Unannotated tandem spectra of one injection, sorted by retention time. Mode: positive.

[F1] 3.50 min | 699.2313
strong (>30%): 160.0410
medium (5-30%): 112.0371 114.0397 161.0458 162.0359 191.0813 192.0896 213.0713 299.1167 315.1482 323.9539 350.0680 350.1147 351.1189 352.1104 372.0955 398.8985 483.9097 521.0952 581.1061 582.9477 589.9811 697.4636
weak (<5%): 347.0840 394.0930 430.0645 449.0605 461.9796

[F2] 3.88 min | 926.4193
strong (>30%): 922.0111 923.0016
medium (5-30%): 135.0003 168.0134 169.0353 170.1303 278.9998 325.1683 390.1805 465.2116 539.9690 597.7473 702.7136 711.3294 740.5885 756.9616 766.7502 799.5991 838.4182 862.8087 869.0269 879.4538 886.7613 887.5310 919.6603 922.1578 923.1912 924.0161

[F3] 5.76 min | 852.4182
strong (>30%): 437.1956 438.1931
medium (5-30%): 119.0839 133.1036 168.0338 193.0992 195.1155 223.1524 277.1879 299.1647 338.2166 355.2289 397.2331 398.2373 440.1990 441.2047 457.2629 458.2502 463.8271 553.2979 637.3158 703.0815 715.3701 749.9597 780.7612 807.9857 809.0186 809.1204

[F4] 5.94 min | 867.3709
strong (>30%): 453.1700
medium (5-30%): 437.1916 454.1724 455.1685
weak (<5%): 119.0905 164.9236 187.0562 215.9655 230.0833 245.1613 254.8293 290.1835 309.9225 330.0653 332.3482 358.9124 410.7336 438.2049 439.2239 450.7178 452.5005 456.1643 457.1726 569.0977 572.2319 604.5316 647.0236 852.8347

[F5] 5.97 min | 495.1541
strong (>30%): 437.1955 438.2010
medium (5-30%): 98.1033 124.9910 186.8062 203.0135 211.1345 228.0764 236.0986 237.2149 249.0299 269.0684 286.2282 295.0975 303.1219 311.2522 312.2612 324.2655 354.8528 355.6734 376.8741 379.1970 396.0729 437.2847 439.1929 440.1952 441.2010
weak (<5%): 307.0873

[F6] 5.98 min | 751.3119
strong (>30%): 437.1933 438.1990
medium (5-30%): 125.0999 135.0788 210.9151 233.0691 269.2054 276.9382 281.1156 313.1928 336.2592 337.1031 337.2405 339.0464 341.2205 381.2709 432.0583 439.1968 440.1953 571.0643 583.2841 611.0547 654.0156 712.9472
weak (<5%): 435.1630 658.2164 714.0464 747.3714

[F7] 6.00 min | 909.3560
strong (>30%): 437.1941 438.2006
medium (5-30%): 210.8486 271.2117 311.2597 335.2719 436.1213 439.2024 441.9612 480.2261 485.2928 489.1850 491.1303 493.1481 495.1589 496.1515 496.2717 497.2686 499.1556 577.1978 580.1004 586.8566 596.8287 696.8760 732.0706 805.2917
weak (<5%): 142.9533 438.2454

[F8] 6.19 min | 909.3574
strong (>30%): 437.1939 438.1964
medium (5-30%): 140.0684 142.9367 162.9958 184.0694 402.8153 405.1567 439.1989 439.2407 459.2707 461.1044 491.1456 491.3067 492.1355 495.1481 496.1406 499.1715 507.1677 510.1717 511.1735 534.1274 581.1113 611.0696 669.9014 759.2767 818.6773 829.6631

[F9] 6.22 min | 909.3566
strong (>30%): 437.1946 438.1935
medium (5-30%): 132.9845 162.0176 209.1145 258.8115 275.1381 276.9845 303.3018 315.0708 327.8551 337.1237 340.9414 381.0186 411.1850 420.7574 420.8920 453.9014 454.1598 495.1528 496.1723 498.2755 500.1813 509.1304 534.9362 678.4435 744.9875 868.1476

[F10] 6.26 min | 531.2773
strong (>30%): 119.0858
medium (5-30%): 99.0467 107.0831 116.0685 117.0192 118.0839 129.0540 133.0676 133.0853 135.0002 135.0797 147.0778 157.0960 159.0805 166.0478 169.0997 245.9836 259.0705 263.1235 264.1248 308.0075 337.0979 381.2357 386.0132 395.2343 415.2176 449.8359 528.3218

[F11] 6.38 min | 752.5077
strong (>30%): 337.1043 338.3014 437.1931
medium (5-30%): 260.9746 263.1275 299.3333 303.0144 303.1320 326.9161 326.9737 333.9881 336.1023 338.1087 338.1516 338.7900 339.1100 345.6965 355.3846 384.2030 395.0092 424.1977 437.2678 438.1967 439.2000 440.6831 507.0562 570.1412 583.0821

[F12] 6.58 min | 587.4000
strong (>30%): 316.1850 317.1882
medium (5-30%): 80.9489 123.0162 128.0653 148.8186 156.1257 196.0997 236.0586 273.2023 276.1973 318.1927 318.8431 321.1404 326.8548 338.9508 343.1064 358.2194 375.1466 426.0747 429.9612 437.1968 468.1655 470.8275 475.2635 497.2105 554.2708
weak (<5%): 355.2007

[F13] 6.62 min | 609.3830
strong (>30%): 316.1846
medium (5-30%): 237.0708 294.1998 309.0829 316.2319 316.3103 317.1859 320.9838 329.2494 334.0895 337.1037 342.9409 350.8607 359.0214 402.2206 406.2134 420.1498 421.1773 437.1970 441.1756 444.1117 475.1945 514.0490 529.1308 535.9662 548.2315 588.4562 607.2322

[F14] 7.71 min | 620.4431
strong (>30%): 90.9802 620.4396
medium (5-30%): 116.0558 135.0027 158.0269 164.9279 175.0322 176.0673 245.1180 249.1023 258.9237 272.0311 311.1489 361.0060 361.9131 386.8930 389.2309 400.1428 419.9508 444.2925 466.8683 479.3035 487.1080 489.0360 494.4184 497.9876 522.4128 540.0128

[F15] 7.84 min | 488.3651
strong (>30%): 488.3662
medium (5-30%): 85.0304 107.0483 119.0797 135.0002 162.0479 171.0103 186.0461 190.0260 196.8630 211.1951 232.9840 233.0387 248.9733 248.9984 252.9951 288.3069 289.2968 292.9056 300.0836 305.1498 310.8260 311.0082 343.2245 358.3062 477.4767

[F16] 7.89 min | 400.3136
strong (>30%): 182.1084 400.3089
medium (5-30%): 109.0983 137.0986 138.9061 162.0454 164.0787 185.9811 194.0065 217.1151 220.9634 228.7584 233.1965 238.0484 256.1161 260.1372 286.9281 311.2883 325.3044 329.0476 343.8547 363.2982 382.1874 396.0728 397.4587

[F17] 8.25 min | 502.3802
strong (>30%): 502.3785
medium (5-30%): 162.0428 203.0843 205.8615 207.1499 211.0507 236.9730 269.0553 269.1825 275.0161 292.8989 310.8821 315.1871 318.1197 342.9043 358.3175 360.9980 420.2029 447.2132 453.4567 467.3490 488.4378 494.2234 494.7937 498.1822 499.2699 500.3276

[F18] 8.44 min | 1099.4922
strong (>30%): 569.2322 570.2361
medium (5-30%): 571.2332
weak (<5%): 571.1849 572.2381

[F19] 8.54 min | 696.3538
strong (>30%): 553.2555 581.2438 582.2435 637.3031 638.3071 659.2863
medium (5-30%): 134.0227 135.0002 164.1118 165.1167 184.0663 198.8571 241.0729 246.8668 255.2006 262.2608 323.6786 341.2093 348.9791 370.7359 525.1857 526.1848 554.2667 570.3787 571.2717 573.3023 579.5977 657.9102

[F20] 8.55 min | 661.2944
strong (>30%): 659.2932
medium (5-30%): 659.3712 661.2929
weak (<5%): 120.0884 130.1571 133.0648 133.0831 136.0556 167.0125 187.1787 200.9540 219.0557 220.9546 254.8293 270.9762 293.2427 327.0350 329.0946 402.8272 421.8552 469.3153 495.2805 585.2458 614.8494 640.2708 659.1779 659.5892 659.6760

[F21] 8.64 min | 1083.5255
strong (>30%): 553.2579 554.2625
medium (5-30%): 125.0311 134.0159 168.0392 233.0268 301.0732 312.8589 374.7894 407.7139 413.0943 434.6990 464.0506 464.8217 552.7893 554.3749 555.2599 639.8588 644.6902 659.2731 718.2229 734.9409 740.2643 780.1350 835.1236 929.6527 939.0833 968.9783

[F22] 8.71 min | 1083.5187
strong (>30%): 553.2569 554.2600
medium (5-30%): 190.0480 191.0468 236.1078 261.1739 272.9562 298.2682 323.6607 336.3174 370.1888 414.0601 431.1662 464.0244 532.2880 540.0703 552.0972 554.3276 555.2728 556.2731 571.1672 584.6483 705.8099 826.7337 901.7828 937.1767 956.8931 994.7898

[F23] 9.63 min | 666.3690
strong (>30%): 509.1848 621.3098 622.3126
medium (5-30%): 89.0582 162.0502 175.1185 196.0661 197.1588 205.8897 221.1197 271.2054 279.1123 281.2617 295.0998 335.1834 336.8238 337.1829 377.1143 386.7629 415.2455 433.1431 453.1311 510.1880 565.2471 566.2535 576.3422 623.3143 664.4498

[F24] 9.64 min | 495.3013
strong (>30%): 495.3030
medium (5-30%): 85.1020 87.9774 90.9766 133.0832 147.0129 155.0177 169.9984 176.0657 183.0085 184.8867 185.8865 195.9721 202.9005 203.0619 210.1077 241.8949 242.8419 250.9160 270.2765 291.0276 326.9323 363.2076 442.3295 463.3486 467.7794 485.3984 492.5479

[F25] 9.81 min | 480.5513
strong (>30%): 480.5515
medium (5-30%): 90.9746 95.8561 123.0452 125.0933 133.0007 135.0489 148.0294 158.9656 174.0132 176.0752 177.0631 184.8895 185.8810 193.9846 220.9105 223.0578 236.1141 254.2903 255.0644 282.3070 306.0677 327.2366 345.7118 377.8127 423.4944 452.3235 477.0735

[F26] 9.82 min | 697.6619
strong (>30%): 360.3250
medium (5-30%): 87.0418 90.9775 99.1141 104.0099 149.1368 151.0608 168.8571 183.0703 184.9039 189.0219 192.0788 196.8608 211.0365 213.9808 218.9206 219.0029 264.8624 271.1695 285.2875 328.8352 360.3793 361.3189 362.3317 370.7976 380.1580 456.7822 496.9146

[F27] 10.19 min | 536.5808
strong (>30%): 282.2778 536.5762
medium (5-30%): 90.9772 104.0322 128.0993 133.0603 135.0050 138.9063 158.9604 162.9908 168.0418 176.0648 177.0816 184.8883 216.9213 246.0806 246.2553 251.0356 255.2390 270.0543 283.2865 297.8978 298.0145 311.3137 312.1455 349.1281 372.1424 499.2793

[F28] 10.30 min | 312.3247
strong (>30%): 312.3264
medium (5-30%): 97.1018 107.0504 107.9697 123.1024 140.1107 147.1382 149.0784 167.0442 168.0391 172.0936 174.9373 176.0645 177.1979 184.8821 189.1092 209.1059 213.1095 228.1184 229.1735 231.1550 235.1313 256.1209 270.2795 272.1489 294.3262 307.7321 310.1955

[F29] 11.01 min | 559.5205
strong (>30%): 559.5214
medium (5-30%): 80.9460 82.9448 96.9200 135.0086 150.0586 155.9599 158.9608 168.0422 183.9864 198.8634 208.8820 216.0626 216.9210 225.0609 226.9587 228.9576 229.0960 252.9644 261.9753 281.9603 295.9049 296.9043 298.9665 299.1143 393.0021 416.2406 535.9177

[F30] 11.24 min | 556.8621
strong (>30%): 98.9202 152.0056 166.1071 176.0633 177.1083 190.0539 216.9198 226.9505 241.0024 347.9149 352.7982 554.4504 554.8765
medium (5-30%): 132.0054 132.9825 161.1234 175.0297 206.8893 208.8887 234.0357 254.8236 256.8170 282.9229 290.9424 307.8443 328.0430 368.7872 390.0790

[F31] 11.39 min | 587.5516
strong (>30%): 587.5518
medium (5-30%): 104.0100 132.9870 147.0144 162.0457 174.0474 176.0656 185.8947 189.0220 196.8582 203.9922 216.9207 218.9148 223.9525 226.9521 229.9540 240.9622 245.9218 251.0610 282.2771 284.9655 284.9890 295.9011 312.0861 313.1511 322.9607 502.4652 509.3825

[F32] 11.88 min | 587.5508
strong (>30%): 587.5540
medium (5-30%): 80.9488 87.9764 96.9217 104.0058 135.0049 138.9062 158.9656 162.0429 190.0234 216.9181 220.0750 225.0603 226.9570 233.0176 250.8780 255.0611 278.9799 279.9370 280.9224 283.0254 286.9821 325.1253 334.8500 380.1810 393.1547 396.1917 583.6396

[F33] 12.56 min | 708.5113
strong (>30%): 495.2667 551.3300 552.3271 607.3917 608.3958 663.4551 664.4562
medium (5-30%): 207.1123 213.1028 216.9219 226.9484 298.0285 439.2000 440.2138 472.0787 479.0322 496.2690 497.2690 552.3893 553.3350 607.4781 608.4991 609.3912 610.3962 632.8112 665.4598 668.7219 686.4133

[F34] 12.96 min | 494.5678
strong (>30%): 494.5686
medium (5-30%): 87.0440 90.9772 104.0064 122.0242 158.9689 162.0482 162.9978 174.0369 176.0646 189.0083 232.8996 238.0948 242.2890 242.8497 243.2791 243.9338 246.2493 248.9300 270.3133 310.8441 344.7923 358.7323 359.0599 396.0458 477.2041 490.8828 492.5566

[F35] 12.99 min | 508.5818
strong (>30%): 508.5835
medium (5-30%): 80.9514 87.9793 107.9636 132.9870 148.0162 158.9680 176.0620 177.0744 186.8852 190.0181 206.8989 208.8992 216.9233 226.9492 227.2518 237.0437 237.1080 256.2956 270.2700 306.1339 317.9535 335.9753 341.8748 347.1771 381.3217 438.2334 494.5600

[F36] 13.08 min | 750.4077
strong (>30%): 226.9488 709.3806 710.3800 711.3826 712.3845
medium (5-30%): 90.9766 158.9713 184.0777 190.0153 206.8899 208.8887 216.9236 217.9452 218.9244 243.9398 274.8852 288.9444 290.8513 308.8529 320.9096 352.8972 380.8289 410.8535 486.7791 507.9071 512.7392 607.8948 693.2344

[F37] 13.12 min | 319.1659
strong (>30%): 213.1127 319.1657
medium (5-30%): 107.0551 108.0624 135.0901 143.0552 146.0858 170.0703 183.9638 184.8856 193.1294 210.0984 211.1052 212.1019 214.1158 218.0942 235.9973 236.1061 237.1167 238.1064 245.1172 256.1443 261.1126 277.1593 278.1360 279.1400 302.1333 316.8440

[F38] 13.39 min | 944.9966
strong (>30%): 945.0034
medium (5-30%): 139.0867 293.8626 313.1507 420.0646 423.2609 432.1865 516.8161 524.2452 525.2060 544.7466 646.7862 673.6420 723.5759 744.7327 774.5533 779.5516 788.5132 830.4477 860.7135 862.4523 866.3857 874.6791 896.5018 898.4730 920.2691 939.2655 940.0150

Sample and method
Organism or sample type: Homo sapiens
Instrument: maXis
Run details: material: mouth rinse; method: C18 reversed-phase, positive ESI, maXis qTOF
Data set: Cross Sectional CF Sputum Samples
Keywords: cystic fibrosis, sputum
